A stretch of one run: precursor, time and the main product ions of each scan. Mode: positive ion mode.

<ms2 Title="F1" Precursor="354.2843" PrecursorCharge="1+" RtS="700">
<mz_values>103.1129 175.0839 337.3099</mz_values>
<intensity_values>100.0 81.5 19.4</intensity_values>
</ms2>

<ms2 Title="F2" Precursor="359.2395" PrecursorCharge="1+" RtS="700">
<mz_values>167.1691 185.1561 285.3190 291.2554 297.2483 299.2159 303.1984 313.3721 315.2871 316.2176 323.3967 327.3177 329.3713 331.3556 339.1556 341.4093 342.4117 345.2150</mz_values>
<intensity_values>7.4 28.9 3.2 4.0 3.4 100.0 20.0 20.3 13.0 5.2 5.2 36.3 3.4 7.4 3.1 52.5 4.0 5.7</intensity_values>
</ms2>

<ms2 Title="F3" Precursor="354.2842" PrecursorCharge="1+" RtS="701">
<mz_values>103.0916 175.1007 337.3039</mz_values>
<intensity_values>100.0 84.0 19.4</intensity_values>
</ms2>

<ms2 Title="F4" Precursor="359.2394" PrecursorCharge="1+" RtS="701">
<mz_values>167.1464 175.0268 185.2037 189.1774 209.1122 247.2220 269.3355 285.0442 299.1167 301.3097 302.2642 303.2143 313.1362 315.1773 317.1157 327.2344 329.2729 336.6514 341.2755</mz_values>
<intensity_values>6.2 3.0 26.3 4.6 7.5 3.9 6.0 6.4 100.0 3.6 3.8 14.3 12.7 8.0 4.2 31.2 5.2 3.1 41.5</intensity_values>
</ms2>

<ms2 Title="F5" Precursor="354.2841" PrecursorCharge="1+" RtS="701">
<mz_values>103.0751 175.1003 337.3012</mz_values>
<intensity_values>100.0 82.1 19.2</intensity_values>
</ms2>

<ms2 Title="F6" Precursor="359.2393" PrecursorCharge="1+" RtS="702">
<mz_values>167.1364 185.1375 209.0306 243.2970 262.2841 273.2368 285.1480 297.1708 299.0294 299.9997 303.2344 305.3089 313.2202 314.2424 315.2161 317.2830 327.3503 329.2470 341.3412 343.2180 344.1465 345.3616</mz_values>
<intensity_values>3.6 38.5 3.2 3.2 3.3 4.2 17.2 4.4 100.0 3.9 19.3 3.3 9.5 12.6 14.5 4.8 42.4 5.6 54.5 6.0 5.6 3.4</intensity_values>
</ms2>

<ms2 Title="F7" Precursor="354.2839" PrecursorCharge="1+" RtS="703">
<mz_values>103.1060 175.1243 336.6874 337.3454</mz_values>
<intensity_values>100.0 85.4 5.6 18.5</intensity_values>
</ms2>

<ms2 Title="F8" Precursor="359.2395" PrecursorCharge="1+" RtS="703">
<mz_values>185.0466 209.0328 243.2369 259.2129 285.1598 295.3673 299.0653 303.2801 313.2373 314.2754 315.2723 317.1308 327.2382 329.0807 331.3734 340.3806 341.2989</mz_values>
<intensity_values>23.2 5.8 4.4 3.3 6.0 3.3 100.0 5.9 10.4 5.5 9.8 3.7 30.4 3.6 5.6 11.4 34.1</intensity_values>
</ms2>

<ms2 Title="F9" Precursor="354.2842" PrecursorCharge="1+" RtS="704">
<mz_values>175.1316 337.3707</mz_values>
<intensity_values>100.0 26.7</intensity_values>
</ms2>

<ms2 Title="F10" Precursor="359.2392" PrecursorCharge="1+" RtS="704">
<mz_values>167.2029 185.1078 285.0872 297.2582 299.0635 300.0123 303.3353 313.1852 314.3673 315.2700 327.3357 329.1841 331.2796</mz_values>
<intensity_values>7.2 19.1 3.6 3.1 100.0 3.1 5.6 13.9 6.3 8.7 23.7 6.5 6.6</intensity_values>
</ms2>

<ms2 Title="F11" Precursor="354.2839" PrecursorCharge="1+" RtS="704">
<mz_values>103.0936 175.0850 336.4166 337.3272</mz_values>
<intensity_values>100.0 81.2 3.6 21.4</intensity_values>
</ms2>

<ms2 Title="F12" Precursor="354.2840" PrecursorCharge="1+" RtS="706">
<mz_values>103.1116 175.0930 337.1864</mz_values>
<intensity_values>100.0 82.0 23.6</intensity_values>
</ms2>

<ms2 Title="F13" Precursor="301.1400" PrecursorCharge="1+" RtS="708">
<mz_values>161.1843 171.0704 189.0080 213.1913 227.1742 241.2728 242.2556 243.1974 245.1320 255.2926 257.1128 258.2424 259.2835 269.1523 270.1148 271.1610 272.3362 273.3042 282.3027 283.2656 285.2380 287.0220</mz_values>
<intensity_values>6.2 8.6 4.8 4.1 4.0 8.0 4.3 3.5 100.0 13.0 10.4 6.3 4.1 24.8 4.4 4.0 6.8 5.5 6.6 39.2 3.3 4.4</intensity_values>
</ms2>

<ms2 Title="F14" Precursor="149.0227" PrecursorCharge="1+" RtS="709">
<mz_values>85.0095 107.1474 116.9534 119.0196 121.0770 122.0096 130.9746 133.1546</mz_values>
<intensity_values>3.9 15.6 100.0 34.7 80.7 6.7 9.4 4.5</intensity_values>
</ms2>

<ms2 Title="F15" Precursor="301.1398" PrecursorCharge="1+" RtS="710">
<mz_values>161.1854 171.0907 189.1957 226.2596 227.2087 241.2401 242.2440 245.1611 245.9705 255.2366 256.2505 257.2047 258.1717 259.2303 269.0782 270.2897 271.1868 272.3236 273.3372 282.3305 283.2896 287.1789</mz_values>
<intensity_values>3.7 11.7 4.7 4.7 4.3 10.7 4.6 100.0 3.7 21.5 7.8 24.9 6.1 4.4 29.1 6.6 6.9 9.9 4.6 7.1 49.4 6.7</intensity_values>
</ms2>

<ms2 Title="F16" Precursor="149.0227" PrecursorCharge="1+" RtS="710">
<mz_values>85.0871 105.1397 117.0305 119.0156 121.0279 122.1423 131.1086 141.0152</mz_values>
<intensity_values>4.1 5.0 100.0 19.6 85.3 3.4 8.2 4.5</intensity_values>
</ms2>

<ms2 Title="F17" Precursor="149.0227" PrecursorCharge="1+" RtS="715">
<mz_values>85.0007 91.0841 105.0612 116.9856 118.9684 121.0382 128.0107 131.0525 135.0543 144.8466</mz_values>
<intensity_values>4.7 3.2 7.1 100.0 33.7 99.1 3.6 9.7 4.5 3.1</intensity_values>
</ms2>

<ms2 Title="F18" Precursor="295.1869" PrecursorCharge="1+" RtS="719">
<mz_values>183.0858 218.9834 223.1651 232.9292 235.2149 238.2893 250.3085 251.1131 252.2440 253.2735 263.2731 264.2523 265.0932 267.3048 277.2915 278.2508 279.2985 280.3380</mz_values>
<intensity_values>59.1 4.9 6.7 100.0 3.2 4.1 3.9 5.9 3.1 3.7 26.6 5.7 10.9 7.0 75.9 4.0 3.4 3.8</intensity_values>
</ms2>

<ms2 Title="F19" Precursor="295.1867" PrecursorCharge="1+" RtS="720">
<mz_values>183.0236 222.9735 232.8779 237.2529 238.2072 250.7768 252.2401 253.1353 259.2747 263.1825 264.2589 265.0606 266.1453 267.2599 277.2343</mz_values>
<intensity_values>67.4 4.4 100.0 7.5 4.5 8.3 4.7 3.2 3.9 16.5 7.5 11.2 3.0 4.2 63.1</intensity_values>
</ms2>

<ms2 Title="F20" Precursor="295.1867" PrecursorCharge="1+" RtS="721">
<mz_values>183.0517 199.1744 218.7994 223.0647 224.8839 232.8937 235.1624 250.3009 251.1531 253.2631 259.2283 263.2216 264.2438 265.1860 266.9518 280.2504</mz_values>
<intensity_values>100.0 4.0 3.3 4.0 4.4 96.6 5.2 4.3 11.0 4.0 5.0 24.1 8.3 10.4 5.5 3.3</intensity_values>
</ms2>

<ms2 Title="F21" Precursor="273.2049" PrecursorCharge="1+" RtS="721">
<mz_values>111.0649 129.0415 143.0784 161.0687 241.1823</mz_values>
<intensity_values>4.1 5.8 74.7 100.0 14.2</intensity_values>
</ms2>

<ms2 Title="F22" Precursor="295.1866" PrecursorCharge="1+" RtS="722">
<mz_values>163.1531 183.0623 232.8422 237.2301 245.2958 249.1943 251.1160 253.3052 259.2792 263.2043 265.1974 266.1547 267.2134 277.3218</mz_values>
<intensity_values>3.6 100.0 73.7 3.3 3.8 4.9 8.7 3.4 6.2 17.2 5.5 3.6 3.2 41.7</intensity_values>
</ms2>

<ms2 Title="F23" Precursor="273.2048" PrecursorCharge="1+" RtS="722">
<mz_values>111.1122 129.1440 143.0907 161.0743 241.1995</mz_values>
<intensity_values>4.4 6.1 73.7 100.0 15.6</intensity_values>
</ms2>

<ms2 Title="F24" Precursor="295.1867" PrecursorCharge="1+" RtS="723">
<mz_values>183.1024 218.7504 232.9389 233.9504 251.0511 259.2148 262.3225 263.2657 264.3250 265.2524 267.0413 277.3008 280.2936</mz_values>
<intensity_values>100.0 4.1 80.5 4.3 7.9 4.6 5.2 15.2 9.7 12.0 3.8 43.1 3.3</intensity_values>
</ms2>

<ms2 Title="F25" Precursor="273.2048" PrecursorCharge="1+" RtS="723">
<mz_values>129.0422 143.0713 161.0581 241.1324</mz_values>
<intensity_values>6.2 79.6 100.0 16.8</intensity_values>
</ms2>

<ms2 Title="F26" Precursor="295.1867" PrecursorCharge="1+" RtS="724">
<mz_values>165.2036 171.1791 183.0587 218.9211 223.1050 232.9059 233.9692 235.2360 245.2337 249.2428 250.7806 259.0855 263.0407 265.1568 267.2298 276.2641 277.2405</mz_values>
<intensity_values>3.8 3.6 100.0 5.0 3.6 66.8 5.7 3.1 3.3 5.5 8.2 6.3 26.7 13.1 5.1 4.9 35.6</intensity_values>
</ms2>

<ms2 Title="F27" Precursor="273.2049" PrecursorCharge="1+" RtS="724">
<mz_values>111.0987 143.0795 161.0980 228.1462 241.1853</mz_values>
<intensity_values>4.1 80.3 100.0 3.5 19.7</intensity_values>
</ms2>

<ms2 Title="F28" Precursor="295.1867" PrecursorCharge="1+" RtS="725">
<mz_values>171.1181 183.0852 185.1871 211.1951 232.9062 233.9481 237.2935 245.1936 249.2521 250.1659 251.2122 253.1957 259.2389 262.1609 263.3070 265.0502 267.2602 277.2570 280.2128 281.2467 286.8311</mz_values>
<intensity_values>4.8 98.8 3.3 3.5 100.0 5.8 3.2 4.5 3.6 6.7 4.6 4.2 7.1 4.6 19.0 14.4 5.5 41.5 5.6 3.3 3.5</intensity_values>
</ms2>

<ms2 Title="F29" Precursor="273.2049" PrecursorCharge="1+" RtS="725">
<mz_values>111.1390 129.1531 143.0740 161.0612 241.1904 255.3013</mz_values>
<intensity_values>3.8 4.7 70.8 100.0 13.0 4.1</intensity_values>
</ms2>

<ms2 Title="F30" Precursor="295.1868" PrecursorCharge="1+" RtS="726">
<mz_values>183.1458 211.1436 219.0898 221.2473 231.1808 232.8776 233.9812 237.1154 238.2305 250.2824 251.0513 251.9512 253.3118 259.0084 263.2751 265.1985 267.1813 277.3174</mz_values>
<intensity_values>78.0 3.5 5.5 3.6 3.0 100.0 5.3 4.8 4.2 3.2 7.3 4.1 3.3 5.2 14.8 14.0 6.7 34.0</intensity_values>
</ms2>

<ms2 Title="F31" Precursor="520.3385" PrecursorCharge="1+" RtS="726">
<mz_values>502.3831 503.0556</mz_values>
<intensity_values>100.0 91.4</intensity_values>
</ms2>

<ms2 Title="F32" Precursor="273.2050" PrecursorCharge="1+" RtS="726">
<mz_values>111.0781 129.0622 143.0662 161.0556 241.2119 255.3026</mz_values>
<intensity_values>4.3 6.7 68.5 100.0 16.0 3.0</intensity_values>
</ms2>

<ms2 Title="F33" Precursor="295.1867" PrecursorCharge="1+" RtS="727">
<mz_values>183.0371 218.8799 232.8734 234.0290 238.1855 251.1065 262.3297 263.2405 264.1943 265.1021 267.1895 277.3199 279.2565 280.2747</mz_values>
<intensity_values>80.4 3.2 100.0 5.0 4.2 4.0 4.1 18.5 4.3 10.2 3.1 26.8 4.9 3.4</intensity_values>
</ms2>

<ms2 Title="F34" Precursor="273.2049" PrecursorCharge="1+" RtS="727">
<mz_values>111.0977 129.0847 143.0567 161.0693 241.1761</mz_values>
<intensity_values>4.1 6.8 78.1 100.0 18.6</intensity_values>
</ms2>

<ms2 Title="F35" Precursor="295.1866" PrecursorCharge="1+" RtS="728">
<mz_values>183.1270 218.7761 232.8713 233.7780 251.0003 263.2313 265.1343 277.3063 280.3107</mz_values>
<intensity_values>56.1 3.8 100.0 5.4 9.9 10.5 9.3 20.1 3.2</intensity_values>
</ms2>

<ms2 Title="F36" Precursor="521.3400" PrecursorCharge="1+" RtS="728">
<mz_values>258.2543 503.5801 504.2493</mz_values>
<intensity_values>4.1 100.0 6.5</intensity_values>
</ms2>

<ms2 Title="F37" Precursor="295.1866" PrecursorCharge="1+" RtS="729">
<mz_values>183.0571 219.0229 232.8824 233.8932 237.1129 238.2528 263.2506 265.0487 267.3010 277.2562 279.2799 280.3006</mz_values>
<intensity_values>64.5 3.2 100.0 4.3 4.5 5.5 20.3 11.1 5.3 18.6 3.1 4.4</intensity_values>
</ms2>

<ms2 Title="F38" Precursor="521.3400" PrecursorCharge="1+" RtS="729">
<mz_values>502.6605 503.4938</mz_values>
<intensity_values>100.0 49.8</intensity_values>
</ms2>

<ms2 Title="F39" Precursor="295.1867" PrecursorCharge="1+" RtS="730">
<mz_values>183.0750 218.9619 232.8958 233.9448 235.1424 238.2233 249.2291 250.9040 251.9688 259.1147 263.2990 264.2423 265.1611 267.2074 277.2107 281.1813</mz_values>
<intensity_values>79.0 4.9 100.0 9.2 4.5 5.0 5.4 14.8 3.3 4.1 14.5 3.2 10.0 4.3 25.4 3.2</intensity_values>
</ms2>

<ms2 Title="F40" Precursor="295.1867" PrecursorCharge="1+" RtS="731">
<mz_values>183.0533 218.9223 232.9149 233.9705 237.1803 251.0391 262.3143 263.2957 264.3323 265.1206 267.2392 277.3485 279.3418 280.2955</mz_values>
<intensity_values>47.0 3.6 100.0 4.6 4.2 6.5 3.7 14.0 4.4 8.4 8.4 14.7 4.1 3.3</intensity_values>
</ms2>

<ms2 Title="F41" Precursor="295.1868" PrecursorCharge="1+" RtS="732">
<mz_values>183.0519 232.9229 233.9675 237.1039 250.2538 251.0165 252.1431 259.2277 264.2584 265.1460 267.2231 277.3137</mz_values>
<intensity_values>44.0 100.0 7.5 3.8 4.6 12.2 5.3 3.2 4.2 10.6 4.9 22.9</intensity_values>
</ms2>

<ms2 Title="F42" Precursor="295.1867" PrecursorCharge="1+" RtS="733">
<mz_values>183.0413 232.9796 233.9873 238.2940 251.0615 265.1106 267.3052</mz_values>
<intensity_values>42.7 100.0 6.3 3.1 4.2 9.7 5.2</intensity_values>
</ms2>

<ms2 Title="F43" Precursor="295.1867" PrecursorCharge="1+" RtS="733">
<mz_values>183.1558 232.9318 233.9363 238.2923 250.9218 252.1690 263.0889 264.1806 265.1374 267.1231 277.3209</mz_values>
<intensity_values>33.4 100.0 7.4 3.9 8.7 3.3 9.8 6.0 6.7 3.4 19.5</intensity_values>
</ms2>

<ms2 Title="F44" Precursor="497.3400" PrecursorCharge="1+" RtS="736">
<mz_values>185.1217 479.4973</mz_values>
<intensity_values>6.6 100.0</intensity_values>
</ms2>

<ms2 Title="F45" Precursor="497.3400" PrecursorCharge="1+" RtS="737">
<mz_values>184.0640 185.0581 479.3781 479.9886</mz_values>
<intensity_values>100.0 8.6 75.6 3.9</intensity_values>
</ms2>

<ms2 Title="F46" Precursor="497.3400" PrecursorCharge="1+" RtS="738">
<mz_values>185.1189 478.6928 479.5023</mz_values>
<intensity_values>3.9 100.0 55.7</intensity_values>
</ms2>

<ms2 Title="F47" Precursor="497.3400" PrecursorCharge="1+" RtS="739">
<mz_values>185.0803 258.2007 479.3808 480.1426</mz_values>
<intensity_values>13.8 3.3 100.0 4.9</intensity_values>
</ms2>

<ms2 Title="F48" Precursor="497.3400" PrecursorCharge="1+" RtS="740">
<mz_values>184.1237 185.1054 479.3812 480.0620</mz_values>
<intensity_values>97.5 9.4 100.0 4.0</intensity_values>
</ms2>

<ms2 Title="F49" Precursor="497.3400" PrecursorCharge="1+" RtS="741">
<mz_values>185.0826 479.3564</mz_values>
<intensity_values>10.8 100.0</intensity_values>
</ms2>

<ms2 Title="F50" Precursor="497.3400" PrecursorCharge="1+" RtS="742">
<mz_values>185.1037 479.3830 480.0784</mz_values>
<intensity_values>9.6 100.0 4.4</intensity_values>
</ms2>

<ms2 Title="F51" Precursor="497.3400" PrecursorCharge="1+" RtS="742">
<mz_values>185.1338 478.6642 479.5730</mz_values>
<intensity_values>4.4 100.0 58.8</intensity_values>
</ms2>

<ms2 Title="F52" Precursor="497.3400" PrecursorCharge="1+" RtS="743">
<mz_values>185.0731 479.3749</mz_values>
<intensity_values>7.9 100.0</intensity_values>
</ms2>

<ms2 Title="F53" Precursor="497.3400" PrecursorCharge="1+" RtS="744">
<mz_values>185.0671 479.3421 480.0363</mz_values>
<intensity_values>10.2 100.0 3.3</intensity_values>
</ms2>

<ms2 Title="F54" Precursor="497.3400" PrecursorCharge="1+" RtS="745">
<mz_values>184.1237 185.1081 479.4196</mz_values>
<intensity_values>100.0 9.2 95.6</intensity_values>
</ms2>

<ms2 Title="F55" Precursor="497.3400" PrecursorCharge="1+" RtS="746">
<mz_values>184.1610 185.0804 479.3946</mz_values>
<intensity_values>100.0 6.3 56.2</intensity_values>
</ms2>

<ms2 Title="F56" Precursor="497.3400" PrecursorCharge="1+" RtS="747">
<mz_values>184.0751 478.5609 479.3461</mz_values>
<intensity_values>27.9 100.0 27.2</intensity_values>
</ms2>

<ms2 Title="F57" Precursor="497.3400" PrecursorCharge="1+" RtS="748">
<mz_values>185.1399 478.6786 479.5826</mz_values>
<intensity_values>3.6 100.0 62.5</intensity_values>
</ms2>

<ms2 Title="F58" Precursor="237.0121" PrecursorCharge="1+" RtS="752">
<mz_values>176.9956 179.0557 193.0188 194.1164 204.9572 207.0320 209.0200 222.9017</mz_values>
<intensity_values>5.8 10.4 100.0 5.5 26.7 31.3 71.7 5.2</intensity_values>
</ms2>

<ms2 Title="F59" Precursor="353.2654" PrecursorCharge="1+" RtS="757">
<mz_values>177.1170 189.2045 199.1661 283.2397 293.0057 294.1740 295.2141 296.3092 306.2415 307.1247 308.2770 309.2006 310.3860 311.2108 321.3763 322.9724 324.1100 325.2161 335.3365 336.3604 337.6707 350.3699</mz_values>
<intensity_values>9.4 11.7 9.3 12.9 97.8 14.1 34.4 13.2 11.7 21.0 60.4 42.6 22.4 14.9 83.3 87.9 15.8 90.6 100.0 43.7 9.5 13.8</intensity_values>
</ms2>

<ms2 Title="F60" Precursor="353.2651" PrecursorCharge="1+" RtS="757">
<mz_values>173.0532 175.1296 191.0547 203.1313 233.9938 265.3300 279.3080 281.3366 283.2348 293.1102 294.2965 296.3550 297.2288 307.3269 309.2288 310.2583 311.1218 321.3368 322.8248 323.6783 325.1734 335.3694</mz_values>
<intensity_values>8.2 9.5 8.5 9.3 9.4 22.0 11.6 26.5 14.3 80.4 17.2 16.2 15.9 29.7 27.2 21.1 14.0 53.0 71.3 9.1 77.8 100.0</intensity_values>
</ms2>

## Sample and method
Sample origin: Homo sapiens
Mass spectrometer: LTQ Orbitrap Velos (Thermo Scientific)
Material: maternal plasma
Data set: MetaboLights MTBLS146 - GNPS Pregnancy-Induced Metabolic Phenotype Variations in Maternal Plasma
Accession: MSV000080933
